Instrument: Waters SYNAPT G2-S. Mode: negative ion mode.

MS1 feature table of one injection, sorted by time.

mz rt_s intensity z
195.065 180 5.7e3 -
193.049 180 5.4e3 -
217.016 180 4.2e3 -
345.114 180 1.9e3 -
465.190 180 1.8e3 -
255.133 185 1.0e5 -
203.001 185 6.7e4 -
145.061 185 2.4e4 -
325.089 185 1.4e4 -
403.191 185 1.3e4 -
123.045 185 8.5e3 -
383.093 185 6.6e3 -
447.216 185 6.1e3 1
165.055 185 4.7e3 -
429.206 185 3.4e3 1
223.059 185 2.1e3 -
185.081 188 1.4e4 -
283.025 188 1.2e4 -
459.143 188 9.2e3 -
207.063 188 9.2e3 -
401.175 188 7.7e3 1
375.124 188 3.7e3 -
397.106 188 3.5e3 -
481.123 188 3.2e3 -
237.073 188 2.9e3 -
275.049 188 2.3e3 -
203.070 188 2.3e3 -
439.117 188 1.9e3 -
403.154 188 1.6e3 -
527.239 188 1.4e3 -
343.099 188 1.3e3 -
469.160 188 1.3e3 -
497.230 193 2.6e4 -
372.107 193 5.9e3 -
437.101 193 3.9e3 1
299.019 193 1.8e3 -
445.163 193 1.6e3 -
397.144 193 1.5e3 -
478.164 193 1.2e3 -
299.158 193 1.2e3 -
229.016 196 1.2e4 -
401.138 196 6.5e3 -
212.001 196 3.6e3 -
273.041 196 2.9e3 -
393.113 196 2.3e3 -
455.147 196 1.8e3 -
220.096 196 1.7e3 -
439.154 201 7.0e3 1
267.133 201 5.6e3 -
369.114 201 3.5e3 -
431.222 201 3.4e3 -
297.041 201 2.0e3 -
441.169 201 1.2e3 -
461.136 201 1.1e3 -
507.140 201 1.1e3 -
204.066 205 2.7e4 -
363.161 205 3.5e3 1
195.066 205 2.9e3 -
275.020 205 2.4e3 -
217.144 205 1.4e3 -
313.035 205 1.1e3 -
245.047 208 3.2e4 -
449.196 208 6.9e3 1
371.091 208 2.6e3 -
447.216 208 2.5e3 1
481.124 208 2.5e3 -
471.177 208 1.6e3 -
361.146 213 8.6e3 -
135.045 213 7.6e3 -
349.088 213 1.5e3 -
191.071 213 1.5e3 -
425.174 213 1.2e3 -
451.115 213 1.1e3 -
197.081 216 1.9e4 -
229.016 216 1.8e4 -
219.063 216 1.8e4 -
387.197 216 1.1e4 1
153.092 216 5.6e3 -
287.049 216 2.2e3 -
185.081 216 1.7e3 -
455.183 216 1.6e3 -
149.060 216 1.5e3 -
347.167 216 1.4e3 -
217.048 216 1.3e3 -
257.149 221 1.4e4 -
207.063 221 3.9e3 -
273.005 221 3.6e3 -
383.094 221 3.5e3 -
329.121 221 1.7e3 -
313.089 224 1.8e4 -
383.128 224 3.5e3 -
367.098 224 3.2e3 -
401.176 224 2.8e3 -
343.136 224 2.7e3 -
193.049 224 2.6e3 -
245.011 224 2.3e3 -
381.114 224 2.0e3 -
362.149 224 2.0e3 -
243.122 224 1.9e3 -
203.071 224 1.1e3 -
325.089 229 3.0e4 -
393.075 229 1.2e4 1
113.024 229 5.2e3 -
437.102 229 2.6e3 -
447.217 229 1.1e3 -
459.143 233 1.7e4 -
481.124 233 7.8e3 1
385.164 233 7.2e3 -
199.006 233 5.7e3 -
222.973 233 5.6e3 -
283.116 233 1.9e3 -
445.201 233 1.7e3 -
241.106 233 1.7e3 -
263.089 233 1.5e3 -
377.140 233 1.4e3 -
197.117 233 1.3e3 -
201.112 233 1.0e3 -
229.016 236 2.1e4 -
359.130 236 9.0e3 -
183.102 236 5.5e3 -
427.115 236 5.3e3 -
149.060 236 2.4e3 -
495.102 236 1.7e3 -
453.133 236 1.4e3 -
389.213 236 1.3e3 -
281.100 236 1.2e3 -
425.138 241 2.4e4 1
272.051 241 2.3e4 -
273.041 241 1.6e4 -
447.120 241 7.3e3 -
655.223 244 2.6e3 -
242.995 244 2.2e3 -
401.175 244 1.4e3 -
447.086 249 3.2e3 1
385.144 249 1.2e3 -
316.944 249 1.2e3 -
447.180 253 2.4e3 -
297.041 253 2.1e3 -
265.104 253 1.6e3 1
271.025 253 1.1e3 -
345.151 257 7.2e4 1
187.096 257 5.2e4 -
209.078 257 2.7e4 -
413.136 257 9.7e3 1
507.139 257 6.0e3 -
555.231 257 1.7e3 -
259.025 261 4.4e3 -
396.107 261 3.0e3 -
433.199 261 1.6e3 -
283.025 261 1.1e3 -
495.214 269 5.8e4 -
449.194 269 3.7e3 -
243.122 269 3.4e3 -
320.191 269 1.6e3 -
389.139 269 1.2e3 -
471.176 269 1.1e3 -
269.148 273 3.2e5 -
344.073 273 3.5e4 -
284.053 273 3.2e4 -
337.133 273 1.9e4 -
145.061 273 5.9e3 -
271.153 273 4.3e3 -
157.013 273 3.2e3 -
368.075 273 2.9e3 -
375.160 273 1.5e3 -
429.129 273 1.1e3 -
345.151 277 5.5e5 1
405.170 277 7.0e4 1
413.136 277 5.8e4 1
427.152 277 1.1e4 -
481.122 277 7.7e3 -
231.031 277 6.4e3 -
549.106 277 4.4e3 -
385.181 277 2.1e3 -
399.123 277 1.5e3 -
449.102 277 1.1e3 -
201.021 281 5.4e3 -
327.104 281 5.3e3 -
383.147 281 1.8e3 -
217.016 286 7.3e3 -
137.060 286 1.1e3 -
319.188 289 9.5e3 -
387.173 289 3.3e3 -
267.121 289 1.7e3 -
363.161 289 1.4e3 -
345.151 292 4.5e5 1
413.137 292 5.7e4 -
481.122 292 9.3e3 -
549.109 292 5.8e3 -
509.230 292 2.8e3 -
429.189 292 2.6e3 -
383.166 292 1.2e3 -
174.955 301 5.1e3 1
283.116 301 1.5e3 -
387.194 301 1.1e3 -
425.175 305 5.6e3 -
433.201 305 2.1e3 -
513.224 305 1.2e3 -
345.151 309 4.7e4 1
243.122 309 8.4e3 1
